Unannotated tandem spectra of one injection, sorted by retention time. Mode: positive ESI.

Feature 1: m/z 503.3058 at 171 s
strong (>30%): 133.084 177.108 178.124 219.136 229.076 257.130 261.113 267.153 325.100 355.739 371.225
medium (5-30%): 129.058 283.183 309.183 322.135 415.269 467.247 483.232

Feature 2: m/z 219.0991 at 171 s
strong (>30%): 100.115 105.068 158.074 162.064 169.070 175.073 175.113 187.067 187.094 189.086 201.089 201.122 216.023

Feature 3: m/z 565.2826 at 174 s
strong (>30%): 565.285
medium (5-30%): 323.136 563.204
weak (<5%): 112.012 163.034 173.059 177.109 211.125 285.161 306.968 309.186 320.131 322.109 363.368 365.167 399.099 403.143 563.144

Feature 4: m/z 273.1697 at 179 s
strong (>30%): 149.063 155.109 156.089 167.073 174.109 181.120 208.126 213.101 237.151 258.081

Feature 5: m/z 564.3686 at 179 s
strong (>30%): 89.057 133.086 177.112 547.333 548.328
medium (5-30%): 190.064 191.037 221.131 257.035 283.164 305.180 307.150 309.191 398.057 419.112 520.312 548.357 562.264

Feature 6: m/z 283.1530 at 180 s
strong (>30%): 109.063 111.081 113.131 123.048 124.045 134.091 139.041 163.116 190.061 223.119 225.108 226.115 247.241 248.133 249.184 251.134 267.235 281.041

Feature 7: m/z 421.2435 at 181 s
strong (>30%): 421.243
medium (5-30%): 165.056 207.074 225.076 227.096 247.094 249.048 249.116 263.140 263.816 291.066 300.067 349.236 351.121 352.101 399.116 401.205 419.191

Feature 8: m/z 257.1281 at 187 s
strong (>30%): 257.130
medium (5-30%): 166.099 169.086 170.059 199.135 205.086 221.192 239.141 241.105

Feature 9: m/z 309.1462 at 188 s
strong (>30%): 309.146
medium (5-30%): 99.080 139.051 163.116 167.076 171.095 195.101 307.154
weak (<5%): 189.111 215.115 217.039 251.092 266.015 290.137 291.133 292.162 293.116 307.264

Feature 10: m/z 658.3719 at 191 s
strong (>30%): 658.368
medium (5-30%): 181.046 182.053 186.093 261.126 286.089 309.120 317.136 320.111 339.042 351.225 397.146 409.228 415.169 453.253 489.772 555.244 603.256

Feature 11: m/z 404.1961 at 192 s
strong (>30%): 272.149 273.151 404.194
medium (5-30%): 165.058 167.075 168.074 175.077 180.071 188.082 193.085 203.071 323.088 331.119 339.116 351.111 380.987 381.082 387.154

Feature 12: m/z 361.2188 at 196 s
strong (>30%): 133.085 361.223
medium (5-30%): 89.063 112.080 119.051 135.093 149.059 162.067 165.121 168.105 177.112 182.089 185.080 211.180 221.141 225.112 265.162 273.072

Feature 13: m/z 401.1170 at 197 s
strong (>30%): 215.075 297.162 401.120
medium (5-30%): 107.088 133.086 165.058 167.071 177.106 189.046 213.113 227.066 234.104 252.123 271.171 365.159 371.694 381.194 383.160

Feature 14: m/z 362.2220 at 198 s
strong (>30%): 89.060 133.086
medium (5-30%): 121.063 127.095 129.048 158.094 160.980 178.119 181.051 182.094 199.101 221.143 235.061 272.164 283.189 325.216 327.234 362.227

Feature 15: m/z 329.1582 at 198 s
strong (>30%): 329.156
medium (5-30%): 108.090 118.082 193.121 211.130 241.129 269.190 281.075 292.118 293.188 301.124 311.151 313.132 327.127 327.172
weak (<5%): 306.032 309.768

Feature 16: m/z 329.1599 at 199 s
strong (>30%): 125.060 150.025 185.134 194.973 212.142 215.141 233.194 243.116 244.131 254.139 255.093 259.171 286.148 299.194 307.197 310.204 311.035 327.258

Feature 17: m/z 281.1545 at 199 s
strong (>30%): 90.056 98.975 107.046 187.108 197.124 239.135 245.159 263.114 281.158
medium (5-30%): 169.054

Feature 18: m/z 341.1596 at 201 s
strong (>30%): 169.051 170.063 305.146 341.160
medium (5-30%): 109.027 127.010 131.083 147.083 167.069 171.061 181.067 262.091 291.111 300.302 321.162 325.162 339.178 339.219

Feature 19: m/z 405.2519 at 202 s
strong (>30%): 405.247
medium (5-30%): 89.057 93.069 132.081 133.089 135.118 153.053 177.111 207.050 251.159 252.096 257.053 265.161 314.086 347.145 359.257 371.236 386.205

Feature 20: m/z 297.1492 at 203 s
strong (>30%): 107.089 131.048 133.067 144.107 149.091 185.096 205.021 205.126 223.078 225.094 232.099 237.093 253.122 259.086 260.135 278.170 279.146 295.161

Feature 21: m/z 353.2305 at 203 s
strong (>30%): 353.227
medium (5-30%): 111.085 183.102 249.151 299.182 311.127 317.219 325.161 335.222 337.193 351.089 351.176 351.217
weak (<5%): 299.158 307.080 350.404 351.338

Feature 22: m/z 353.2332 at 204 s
strong (>30%): 353.228
medium (5-30%): 171.154 205.039 208.074 210.128 245.140 248.053 334.198 335.228 337.172 351.176 351.204
weak (<5%): 219.120 233.161 270.179 319.189 335.134 350.708

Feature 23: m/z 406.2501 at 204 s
strong (>30%): 89.060 133.082 177.112
medium (5-30%): 87.039 107.073 131.070 151.050 155.095 163.078 199.127 219.134 221.134 257.042 263.148 265.167 267.142 351.253 406.247

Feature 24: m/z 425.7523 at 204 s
strong (>30%): 89.057 133.086 177.113
medium (5-30%): 125.094 131.067 144.078 181.122 189.043 233.074 251.072 261.130 265.166 288.091 298.674 375.205 395.226 417.262 424.212

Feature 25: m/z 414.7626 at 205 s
strong (>30%): 89.060 133.086 177.113
medium (5-30%): 88.048 99.038 131.067 151.041 175.093 181.048 195.124 199.124 221.142 283.170 380.175 397.243 399.171 406.255 413.204

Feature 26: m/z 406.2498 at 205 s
strong (>30%): 89.059 133.086 177.112
medium (5-30%): 115.077 167.066 175.096 201.105 203.072 219.066 219.131 221.079 221.142 233.074 249.119 265.175 369.134 375.149 389.206

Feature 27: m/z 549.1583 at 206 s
strong (>30%): 549.166
medium (5-30%): 89.061 104.041 177.110 181.051 184.055 207.100 212.081 219.066 221.140 232.923 271.092 297.951 369.169 391.242 531.505 533.230 547.211

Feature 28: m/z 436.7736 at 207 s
strong (>30%): 89.060 133.085 177.113
medium (5-30%): 131.064 144.072 167.075 179.125 181.049 221.139 222.142 231.061 241.162 288.681 399.141 415.253 417.142 435.169 435.235

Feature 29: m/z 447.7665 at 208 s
strong (>30%): 89.060 133.083 177.112 221.143 439.253
medium (5-30%): 155.080 166.093 195.124 239.158 240.153 253.084 279.153 283.172 304.150 394.199 415.255 428.268 439.758

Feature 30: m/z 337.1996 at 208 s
strong (>30%): 337.197
medium (5-30%): 108.090 111.001 123.088 125.094 138.099 145.085 181.054 187.138 214.153 225.053 229.110 263.097 273.025 275.162 285.163 293.174 309.036

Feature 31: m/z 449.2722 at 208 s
strong (>30%): 133.088 449.273
medium (5-30%): 89.060 137.068 177.114 188.116 197.044 210.114 229.073 237.133 281.140 289.113 296.096 313.131 330.115 395.182 413.314 439.257

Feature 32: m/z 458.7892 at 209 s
strong (>30%): 89.058 133.086 177.112
medium (5-30%): 88.040 144.073 170.046 176.147 197.084 279.091 283.181 309.191 339.120 354.227 357.119 406.262 443.264 450.783 457.232

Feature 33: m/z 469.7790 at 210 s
strong (>30%): 89.061 133.088 177.112
medium (5-30%): 129.087 156.073 178.119 188.108 199.123 221.137 240.070 243.151 254.139 459.803 461.273 461.776 467.228 467.267 468.278

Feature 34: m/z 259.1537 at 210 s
strong (>30%): 259.153
medium (5-30%): 125.129 127.091 129.093 143.110 173.014 173.137 185.117 189.127 203.139 223.173 225.144 226.154 236.947 242.154 243.165
weak (<5%): 194.155

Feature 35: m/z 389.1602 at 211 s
strong (>30%): 167.071 389.165
medium (5-30%): 107.048 133.087 149.021 163.042 166.023 167.036 167.092 175.076 176.043 179.070 181.062 202.077 217.087 277.143 360.156 360.243

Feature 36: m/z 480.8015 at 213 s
strong (>30%): 87.044 89.057 133.085 177.112
medium (5-30%): 91.078 134.091 179.129 188.102 221.142 239.148 243.121 265.173 283.178 327.197 353.225 437.165 441.291 479.261

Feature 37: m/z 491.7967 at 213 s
strong (>30%): 89.060 131.070 133.085 177.113 483.280
medium (5-30%): 178.110 187.138 188.095 207.052 221.141 233.075 243.057 283.178 305.158 383.171 393.203 481.311 489.244

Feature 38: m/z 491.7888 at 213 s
strong (>30%): 89.059 133.086 177.112 178.116 217.108 219.128 232.119 233.064 267.158 317.174 483.307
medium (5-30%): 134.088 175.092 207.048 310.187 327.200 368.040 375.193

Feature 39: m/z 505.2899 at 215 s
strong (>30%): 89.061 133.086 177.111 221.143 283.179
medium (5-30%): 90.060 102.069 103.075 117.093 121.100 134.086 175.095 222.143 230.143 321.064 327.203 347.157 431.260

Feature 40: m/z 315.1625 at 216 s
strong (>30%): 211.076 279.140 280.147 297.147
medium (5-30%): 125.019 157.104 161.099 163.072 177.086 195.077 199.072 210.091 225.095 237.092 238.102 241.086 298.154 313.174

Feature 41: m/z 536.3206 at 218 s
strong (>30%): 133.085 177.114
medium (5-30%): 87.043 89.064 90.064 131.067 189.045 193.127 221.145 232.129 237.079 283.175 298.174 341.106 347.175 397.248 527.312 527.798

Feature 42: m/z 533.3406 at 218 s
strong (>30%): 89.060 133.087 177.116 239.151 283.172
medium (5-30%): 166.091 175.132 176.136 233.067 240.158 255.096 265.200 298.169 309.087 326.114 353.103 379.911 527.301

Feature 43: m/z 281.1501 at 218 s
strong (>30%): 187.114 211.086 281.152
medium (5-30%): 98.099 108.056 123.048 153.080 173.129 181.065 181.161 207.104 213.094 218.128 225.091 227.122 237.136 241.093 265.154

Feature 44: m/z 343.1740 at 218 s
strong (>30%): 343.176
medium (5-30%): 107.051 141.090 167.078 167.153 177.112 181.053 181.072 211.130 223.140 236.965 249.187 257.075 265.151 283.156 285.118 300.116 323.170

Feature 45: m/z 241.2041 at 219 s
strong (>30%): 123.114 241.206
medium (5-30%): 107.082 162.111 179.104 189.093 207.118 210.124 223.135 223.165 225.107 237.085
weak (<5%): 197.110 201.184

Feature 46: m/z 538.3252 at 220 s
strong (>30%): 89.058 133.085 177.112
medium (5-30%): 95.086 102.067 134.094 190.121 191.086 221.136 227.167 239.152 251.171 265.160 283.175 309.195 353.217 372.229 398.245

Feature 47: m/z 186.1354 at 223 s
strong (>30%): 163.116 181.123 186.132
medium (5-30%): 127.090
weak (<5%): 163.794 181.973

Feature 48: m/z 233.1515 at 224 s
strong (>30%): 233.153
medium (5-30%): 99.076 182.990 197.161 227.029 231.099
weak (<5%): 200.116 200.137

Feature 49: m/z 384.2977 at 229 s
strong (>30%): 367.271 368.270
medium (5-30%): 101.059 115.074 117.089 167.071 173.124 175.135 193.144 233.170 239.148 243.052 251.189 257.051 351.234 367.082 369.131 382.230

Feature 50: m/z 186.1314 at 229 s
strong (>30%): 163.117 181.124 186.131
medium (5-30%): 127.096 128.094 133.096 145.934 162.099 164.113 169.121 182.083

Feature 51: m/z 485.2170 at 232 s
strong (>30%): 485.216
medium (5-30%): 87.042 95.086 177.114 188.104 189.043 221.134 241.125 249.053 259.111 261.751 265.102 265.130 266.035 283.183 348.184 481.255 482.285

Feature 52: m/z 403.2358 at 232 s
strong (>30%): 291.148 331.210
medium (5-30%): 97.026 143.114 209.081 211.163 254.211 287.055 299.095 306.086 311.218 313.203 349.174 367.159 369.131 385.280 387.241 401.219

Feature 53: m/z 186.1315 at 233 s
strong (>30%): 163.114 181.125
medium (5-30%): 95.015 99.067 102.971 121.063 121.109 127.091 128.094 139.110 164.117 181.097 182.124
weak (<5%): 146.107

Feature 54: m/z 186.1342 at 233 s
strong (>30%): 163.114 181.125 186.133
medium (5-30%): 89.041 115.053 135.082 145.102 162.099 164.120 165.109 181.178 181.949 182.132
weak (<5%): 84.956

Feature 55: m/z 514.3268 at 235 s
strong (>30%): 133.086 137.061 177.113 215.130 221.135 259.158 342.707 347.217 391.234 479.284 497.294 514.323
medium (5-30%): 188.107 237.151 252.168 331.170 347.136 412.143

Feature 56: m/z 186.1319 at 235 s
strong (>30%): 127.092 163.115 186.132
medium (5-30%): 100.068 107.051 151.079 153.956 168.065 169.091 181.125 181.950
weak (<5%): 168.120

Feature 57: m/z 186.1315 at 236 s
strong (>30%): 163.113 181.124 186.133
medium (5-30%): 89.043 101.072 114.973 127.096 163.941 164.125 171.067

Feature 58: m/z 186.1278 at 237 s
strong (>30%): 163.114 181.124 186.130
medium (5-30%): 95.017 117.981 127.094 128.953 139.989 145.108 154.068 164.117 183.133
weak (<5%): 123.056 141.056 184.021

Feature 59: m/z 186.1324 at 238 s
strong (>30%): 163.116 181.123 186.132
medium (5-30%): 127.093 145.107 146.963 164.122 181.955
weak (<5%): 121.071 170.054

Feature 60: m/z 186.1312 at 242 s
strong (>30%): 163.116 186.132
medium (5-30%): 76.021 89.042 117.076 127.095 162.982 163.033 163.093 180.033 181.126
weak (<5%): 145.117 165.122 181.946

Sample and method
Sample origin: Homo sapiens
Mass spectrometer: maXis
Preparation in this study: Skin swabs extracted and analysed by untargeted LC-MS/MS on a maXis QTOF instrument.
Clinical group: psoriasis
Material: skin swab
Data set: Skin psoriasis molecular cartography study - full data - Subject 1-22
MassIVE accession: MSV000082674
